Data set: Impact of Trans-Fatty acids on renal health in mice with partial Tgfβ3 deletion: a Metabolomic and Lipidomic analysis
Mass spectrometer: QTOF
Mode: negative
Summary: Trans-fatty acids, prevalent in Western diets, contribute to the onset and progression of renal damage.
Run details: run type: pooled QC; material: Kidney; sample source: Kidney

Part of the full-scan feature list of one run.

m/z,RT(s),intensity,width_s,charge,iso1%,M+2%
191.950,1908,2.8e3,126,-,-,-
171.875,1908,1.0e3,42,-,-,-
579.808,1908,1.0e3,60,-,-,-
624.799,1909,9.9e2,41,-,-,-
233.937,1911,1.2e3,11,-,-,-
56.943,1912,1.1e3,11,-,-,-
116.929,1912,1.1e3,34,-,-,-
562.967,1912,9.8e2,9,-,-,-
413.000,1913,1.1e3,6,-,-,-
393.171,1914,1.3e3,54,-,-,-
267.934,1914,1.1e3,65,-,-,-
188.933,1915,2.3e3,80,-,-,-
888.116,1915,1.1e3,187,1,86,-
61.989,1917,1.1e3,28,-,-,-
91.022,1918,9.9e2,61,-,-,-
219.951,1920,1.5e3,20,-,-,-
460.213,1922,1.1e3,30,-,-,-
474.192,1922,1.0e3,28,-,-,-
439.889,1923,1.3e3,64,-,-,-
588.897,1924,1.3e3,39,-,-,-
119.932,1926,1.1e3,77,-,-,-
371.900,1926,1.1e3,58,-,-,-
962.135,1927,1.1e3,48,-,-,-
576.860,1927,9.8e2,27,-,-,-
305.879,1927,9.7e2,14,-,-,-
56.944,1927,9.7e2,17,-,-,-
514.891,1928,1.4e3,34,-,-,-
309.858,1928,9.9e2,15,-,-,-
316.948,1929,3.2e3,44,-,-,-
250.145,1929,1.2e3,52,-,-,-
582.878,1929,1.1e3,38,-,-,-
666.838,1930,1.5e3,51,-,-,-
520.909,1931,1.9e3,38,-,-,-
452.922,1931,1.7e3,39,-,-,-
598.852,1931,1.6e3,50,-,-,-
734.825,1931,1.4e3,37,-,-,-
668.837,1931,1.1e3,27,-,-,-
165.041,1931,9.8e2,28,-,-,-
384.935,1932,2.6e3,39,-,-,-
530.866,1933,1.6e3,104,-,-,-
194.924,1935,3.1e3,50,-,-,-
196.921,1935,1.1e3,46,-,-,-
728.805,1935,1.0e3,33,-,-,-
746.780,1937,1.3e3,33,-,-,-
656.883,1937,1.2e3,32,-,-,-
600.851,1937,1.2e3,26,-,-,-
393.894,1937,1.1e3,53,-,-,-
462.879,1938,2.4e3,57,-,-,-
188.947,1938,2.0e3,87,-,-,-
612.806,1938,1.6e3,31,-,-,-
214.912,1938,1.3e3,15,-,-,-
398.886,1939,2.2e3,32,-,-,-
140.996,1940,9.8e2,51,-,-,-
968.004,1941,3.1e3,1196,-,-,-
466.873,1941,1.1e3,22,-,-,-
188.933,1942,2.0e3,6,-,-,-
480.822,1942,1.1e3,30,-,-,-
680.792,1943,1.3e3,35,-,-,-
410.841,1943,1.1e3,25,-,-,-
262.912,1944,1.3e3,161,-,-,-
826.725,1944,9.6e2,28,-,-,-
464.878,1945,1.5e3,39,-,-,-
148.940,1946,1.6e3,29,-,-,-
232.891,1946,1.4e3,18,-,-,-
143.939,1946,1.3e3,14,-,-,-
154.991,1946,1.3e3,26,-,-,-
56.964,1946,1.2e3,76,-,-,-
214.915,1946,1.2e3,20,-,-,-
795.720,1946,1.2e3,29,-,-,-
458.862,1947,1.3e3,87,-,-,-
546.816,1947,1.2e3,32,-,-,-
748.779,1947,1.0e3,30,-,-,-
532.865,1948,1.3e3,40,-,-,-
118.896,1948,1.2e3,31,-,-,-
744.780,1948,1.1e3,55,-,-,-
330.897,1949,2.2e3,39,-,-,-
344.857,1949,1.5e3,23,-,-,-
88.945,1949,1.5e3,17,-,-,-
136.894,1949,1.1e3,27,-,-,-
614.801,1949,1.0e3,25,-,-,-
328.875,1949,9.6e2,17,-,-,-
805.985,1950,3.7e3,1094,-,-,-
544.819,1950,2.1e3,33,-,-,-
610.808,1950,1.7e3,34,-,-,-
478.828,1950,1.6e3,36,-,-,-
132.935,1950,1.4e3,25,-,-,-
688.755,1950,1.3e3,35,-,-,-
690.751,1950,1.3e3,30,-,-,-
624.764,1950,1.1e3,26,-,-,-
474.834,1951,3.1e3,34,1,39,-
148.918,1951,3.0e3,32,-,-,-
542.821,1951,2.4e3,30,-,-,-
678.795,1951,1.7e3,34,-,-,-
339.863,1951,1.5e3,18,-,-,-
622.764,1951,1.5e3,28,-,-,-
756.740,1951,1.1e3,35,-,-,-
206.875,1951,1.1e3,19,-,-,-
672.780,1951,1.1e3,29,-,-,-
473.839,1951,1.1e3,39,-,-,-
485.855,1952,1.1e3,19,-,-,-
538.809,1952,9.7e2,7,-,-,-
408.843,1953,1.4e3,40,-,-,-
594.836,1953,1.2e3,35,-,-,-
876.953,1953,1.1e3,47,-,-,-
758.738,1953,1.1e3,27,-,-,-
88.934,1953,1.0e3,15,-,-,-
203.973,1954,2.9e3,23,-,-,-
334.869,1954,1.2e3,25,-,-,-
692.750,1954,1.1e3,22,-,-,-
191.931,1955,2.6e3,154,-,-,-
337.863,1955,1.8e3,29,-,-,-
483.855,1955,1.4e3,23,-,-,-
528.850,1955,1.1e3,26,-,-,-
395.897,1955,1.0e3,48,-,-,-
604.794,1955,1.0e3,36,-,-,-
1061.637,1955,9.7e2,16,-,-,-
540.821,1956,2.3e3,36,-,-,-
608.806,1956,1.6e3,63,-,-,-
620.769,1956,1.4e3,35,-,-,-
686.756,1956,1.1e3,26,-,-,-
618.775,1956,1.0e3,29,-,-,-
560.978,1957,1.7e3,38,-,-,-
380.921,1957,1.6e3,22,-,-,-
143.943,1957,1.2e3,15,-,-,-
390.904,1957,1.2e3,34,-,-,-
670.779,1957,1.2e3,38,-,-,-
353.899,1957,1.1e3,24,-,-,-
662.820,1957,1.0e3,29,-,-,-
754.739,1957,9.9e2,33,-,-,-
472.833,1958,3.5e3,30,-,-,-
512.873,1958,2.3e3,15,-,-,-
481.856,1958,2.1e3,13,-,-,-
404.849,1958,1.9e3,29,-,-,-
354.980,1958,1.4e3,71,-,-,-
660.971,1958,1.2e3,39,-,-,-
462.979,1958,1.1e3,54,-,-,-
335.862,1959,2.8e3,23,-,-,-
676.793,1959,1.8e3,67,-,-,-
610.975,1959,1.5e3,27,-,-,-
471.836,1959,1.2e3,29,-,-,-
333.077,1960,2.5e3,8,-,-,-
410.112,1960,1.9e3,7,-,-,-
254.987,1960,1.4e3,72,-,-,-
149.023,1960,1.3e3,6,-,-,-
137.024,1960,1.2e3,6,-,-,-
576.973,1960,1.2e3,58,-,-,-
404.977,1960,1.2e3,80,-,-,-
171.947,1960,1.1e3,20,-,-,-
224.996,1960,1.0e3,19,-,-,-
349.903,1961,3.3e3,18,1,31,-
135.045,1961,1.7e3,8,-,-,-
154.991,1961,1.6e3,35,-,-,-
510.981,1961,1.4e3,28,-,-,-
174.998,1961,1.4e3,23,-,-,-
460.984,1961,1.4e3,41,-,-,-
363.883,1961,1.3e3,18,-,-,-
303.883,1961,1.3e3,34,-,-,-
524.977,1961,1.2e3,40,-,-,-
1045.935,1961,1.2e3,99,-,-,-
374.988,1961,1.2e3,54,-,-,-
94.995,1961,1.0e3,74,-,-,-
324.990,1961,9.8e2,36,-,-,-
232.933,1961,9.7e2,14,-,-,-
151.040,1962,3.8e3,7,-,-,-
466.036,1962,3.2e3,9,1,43,-
144.958,1962,2.6e3,716,-,-,-
227.072,1962,2.2e3,6,-,-,-
305.912,1962,2.2e3,11,-,-,-
239.066,1962,1.9e3,36,-,-,-
116.986,1962,1.6e3,17,-,-,-
480.016,1962,1.5e3,7,-,-,-
128.933,1962,1.3e3,93,-,-,-
113.942,1962,1.3e3,41,-,-,-
662.089,1962,1.3e3,8,-,-,-
303.913,1962,1.2e3,35,-,-,-
141.936,1962,1.0e3,19,-,-,-
319.889,1963,3.6e3,12,-,-,-
390.005,1963,3.2e3,7,-,-,-
388.874,1963,3.0e3,14,-,-,-
253.919,1963,2.7e3,8,-,-,-
188.942,1963,2.6e3,8,-,-,-
289.936,1963,2.3e3,10,-,-,-
129.937,1963,2.3e3,89,-,-,-
178.951,1963,2.2e3,9,-,-,-
466.824,1963,2.1e3,15,-,-,-
290.934,1963,2.1e3,7,-,-,-
165.938,1963,2.0e3,8,-,-,-
440.886,1963,2.0e3,11,-,-,-
163.926,1963,2.0e3,14,-,-,-
275.903,1963,1.6e3,28,-,-,-
602.793,1963,1.6e3,17,-,-,-
272.960,1963,1.4e3,8,-,-,-
474.980,1963,1.3e3,20,-,-,-
534.808,1963,1.2e3,16,-,-,-
358.987,1963,1.1e3,6,-,-,-
540.052,1963,1.1e3,6,-,-,-
480.819,1963,1.1e3,45,-,-,-
892.944,1963,1.1e3,43,-,-,-
223.949,1963,1.1e3,22,-,-,-
347.909,1963,1.0e3,9,-,-,-
165.979,1963,1.0e3,43,-,-,-
536.809,1963,9.7e2,15,-,-,-
206.973,1964,3.6e3,11,-,-,-
162.983,1964,3.1e3,11,-,-,-
164.929,1964,2.7e3,13,-,-,-
372.899,1964,2.4e3,6,-,-,-
86.977,1964,2.1e3,9,-,-,-
437.815,1964,2.1e3,11,-,-,-
456.861,1964,1.9e3,39,-,-,-
199.899,1964,1.9e3,6,-,-,-
278.912,1964,1.7e3,8,-,-,-
468.827,1964,1.6e3,22,-,-,-
508.874,1964,1.6e3,25,-,-,-
524.849,1964,1.6e3,35,-,-,-
123.005,1964,1.4e3,17,-,-,-
403.985,1964,1.3e3,7,-,-,-
482.813,1964,1.3e3,18,-,-,-
511.826,1964,1.3e3,31,-,-,-
452.847,1964,1.3e3,24,-,-,-
626.970,1964,1.2e3,81,-,-,-
308.907,1964,1.2e3,39,-,-,-
294.885,1964,1.2e3,6,-,-,-
605.158,1964,1.1e3,8,-,-,-
241.051,1964,1.0e3,7,-,-,-
212.048,1964,1.0e3,6,-,-,-
505.802,1964,1.0e3,6,-,-,-
209.926,1965,2.2e3,17,-,-,-
68.996,1965,2.0e3,19,-,-,-
122.931,1965,1.9e3,11,-,-,-
149.005,1965,1.9e3,15,-,-,-
170.871,1965,1.8e3,16,-,-,-
170.988,1965,1.7e3,31,-,-,-
166.924,1965,1.3e3,8,-,-,-
781.953,1965,1.2e3,66,-,-,-
494.031,1965,1.2e3,7,-,-,-
297.153,1965,1.2e3,18,-,-,-
310.860,1965,1.1e3,8,-,-,-
365.885,1965,1.1e3,70,-,-,-
624.962,1965,1.1e3,59,-,-,-
428.977,1965,1.0e3,21,-,-,-
162.933,1965,1.0e3,11,-,-,-
1049.933,1965,1.0e3,50,-,-,-
144.992,1966,2.5e3,27,-,-,-
348.096,1966,2.0e3,7,-,-,-
524.041,1966,1.8e3,7,-,-,-
126.936,1966,1.8e3,117,-,-,-
263.867,1966,1.7e3,13,-,-,-
344.979,1966,1.5e3,37,-,-,-
375.843,1966,1.4e3,18,-,-,-
514.012,1966,1.4e3,6,-,-,-
411.108,1966,1.4e3,5,-,-,-
366.905,1966,1.3e3,11,-,-,-
416.847,1966,1.1e3,11,-,-,-
255.931,1966,1.1e3,10,-,-,-
341.109,1966,9.9e2,38,-,-,-
173.871,1967,3.3e3,11,-,-,-
166.994,1967,3.2e3,11,-,-,-
485.139,1967,3.2e3,10,1,37,-
456.007,1967,2.5e3,9,-,-,-
174.878,1967,2.4e3,11,-,-,-
458.002,1967,2.3e3,8,1,29,-
406.854,1967,2.3e3,44,-,-,-
309.963,1967,2.3e3,9,-,-,-
469.987,1967,1.8e3,6,-,-,-
220.980,1967,1.7e3,8,-,-,-
172.868,1967,1.4e3,24,-,-,-
874.941,1967,1.2e3,105,-,-,-
119.931,1967,1.2e3,41,-,-,-
424.985,1967,1.1e3,50,-,-,-
303.861,1967,9.7e2,18,-,-,-
420.841,1968,3.6e3,11,1,30,-
194.989,1968,3.4e3,26,-,-,-
262.858,1968,3.3e3,13,-,-,-
218.868,1968,3.2e3,13,-,-,-
373.953,1968,2.7e3,7,-,-,-
129.880,1968,2.6e3,12,-,-,-
244.985,1968,2.5e3,17,-,-,-
191.947,1968,2.4e3,13,-,-,-
338.985,1968,1.8e3,8,-,-,-
294.987,1968,1.8e3,10,-,-,-
162.839,1968,1.7e3,9,-,-,-
447.975,1968,1.4e3,4,-,-,-
147.963,1968,1.3e3,8,-,-,-
181.992,1968,1.3e3,43,-,-,-
147.011,1968,1.3e3,40,-,-,-
61.989,1968,1.2e3,13,-,-,-
150.961,1968,1.2e3,9,-,-,-
305.862,1968,1.1e3,7,-,-,-
618.779,1968,1.1e3,37,-,-,-
194.896,1968,1.0e3,56,-,-,-
532.019,1968,1.0e3,7,-,-,-
160.842,1969,2.2e3,10,-,-,-
378.981,1969,1.6e3,18,-,-,-
375.951,1969,1.4e3,7,-,-,-
462.976,1969,1.2e3,30,-,-,-
293.986,1969,1.2e3,18,-,-,-
225.897,1969,1.1e3,12,-,-,-
367.904,1969,1.0e3,9,-,-,-
328.954,1969,9.7e2,5,-,-,-
129.868,1970,1.9e3,21,-,-,-
258.982,1970,1.7e3,29,-,-,-
264.965,1970,1.6e3,8,-,-,-
439.886,1970,1.1e3,33,-,-,-
872.942,1970,1.0e3,14,-,-,-
123.877,1970,1.0e3,6,-,-,-
131.996,1970,9.7e2,13,-,-,-
394.975,1971,2.0e3,42,-,-,-
129.976,1971,1.4e3,20,-,-,-
520.909,1971,1.3e3,38,-,-,-
812.951,1971,1.1e3,81,-,-,-
248.884,1971,1.1e3,11,-,-,-
371.901,1971,9.8e2,12,-,-,-
512.973,1972,1.7e3,55,-,-,-
774.948,1972,1.4e3,72,-,-,-
762.955,1972,1.2e3,130,-,-,-
674.957,1972,1.2e3,92,-,-,-
384.863,1972,1.1e3,9,-,-,-
822.948,1972,1.1e3,6,-,-,-
178.993,1972,9.9e2,8,-,-,-
444.972,1973,2.6e3,46,-,-,-
452.922,1973,1.3e3,30,-,-,-
316.948,1974,2.9e3,27,-,-,-
598.852,1974,1.4e3,40,-,-,-
545.969,1974,1.2e3,42,-,-,-
574.968,1974,1.0e3,35,-,-,-
562.970,1975,1.8e3,47,-,-,-
676.966,1975,1.5e3,67,-,-,-
666.836,1975,1.1e3,36,-,-,-
668.838,1975,9.9e2,31,-,-,-
542.966,1976,3.2e3,63,-,-,-
595.966,1976,2.1e3,56,-,-,-
136.894,1976,1.9e3,39,-,-,-
404.853,1976,1.2e3,12,-,-,-
876.952,1976,1.0e3,35,-,-,-
492.970,1977,3.7e3,68,-,-,-
464.879,1977,1.6e3,34,-,-,-
746.779,1977,1.4e3,35,-,-,-
826.956,1977,1.2e3,90,-,-,-
1094.928,1977,1.1e3,113,-,-,-
744.777,1977,1.1e3,38,-,-,-
926.949,1977,1.0e3,36,-,-,-
191.000,1977,9.7e2,15,-,-,-
592.963,1978,2.8e3,68,-,-,-
148.940,1978,1.6e3,33,-,-,-
612.967,1978,1.6e3,53,-,-,-
800.956,1978,1.2e3,65,-,-,-
850.952,1978,1.2e3,84,-,-,-
610.976,1978,9.8e2,17,-,-,-
250.145,1978,9.8e2,36,-,-,-
1023.976,1979,2.3e3,723,-,-,-
742.954,1979,1.4e3,309,-,-,-
824.944,1979,1.2e3,226,-,-,-
622.764,1979,1.2e3,35,-,-,-
532.865,1979,1.1e3,31,-,-,-
682.790,1979,1.0e3,27,-,-,-
542.821,1980,2.1e3,36,-,-,-
138.891,1980,1.3e3,39,-,-,-
600.851,1980,1.0e3,27,-,-,-
86.953,1981,2.8e3,605,-,-,-
726.963,1981,1.4e3,67,-,-,-
473.837,1981,1.2e3,29,-,-,-
748.777,1981,1.1e3,10,-,-,-
892.943,1981,1.1e3,35,-,-,-
690.752,1982,1.2e3,34,-,-,-
208.870,1982,1.0e3,25,-,-,-
88.933,1982,9.9e2,19,-,-,-
326.878,1983,2.2e3,21,-,-,-
624.763,1983,1.2e3,33,-,-,-
202.859,1983,1.0e3,11,-,-,-
781.741,1983,1.0e3,36,-,-,-
842.947,1983,1.0e3,83,-,-,-
88.945,1984,1.5e3,38,-,-,-
792.951,1984,1.2e3,103,-,-,-
546.816,1984,1.2e3,34,-,-,-
328.875,1984,1.1e3,33,-,-,-
410.842,1984,1.1e3,33,-,-,-
442.909,1984,1.1e3,26,-,-,-
285.939,1985,1.0e3,31,-,-,-
194.924,1986,3.4e3,39,-,-,-
795.720,1986,1.5e3,39,-,-,-
408.844,1986,1.4e3,35,-,-,-
339.862,1986,1.4e3,20,-,-,-
398.887,1987,2.1e3,38,-,-,-
147.893,1987,1.5e3,84,-,-,-
206.874,1987,1.3e3,29,-,-,-
260.916,1988,2.8e3,33,-,-,-
330.896,1988,2.2e3,38,-,-,-
214.912,1988,2.0e3,27,-,-,-
680.793,1988,1.5e3,35,-,-,-
612.806,1988,1.5e3,33,-,-,-
132.934,1988,1.5e3,33,-,-,-
692.749,1988,1.3e3,22,-,-,-
346.912,1988,1.1e3,33,-,-,-
130.940,1989,3.6e3,48,-,-,-
478.829,1989,1.7e3,37,-,-,-
542.905,1989,1.4e3,26,-,-,-
466.873,1989,1.3e3,12,-,-,-
758.737,1989,1.1e3,31,-,-,-
216.910,1989,9.9e2,17,-,-,-
476.832,1990,2.7e3,36,-,-,-
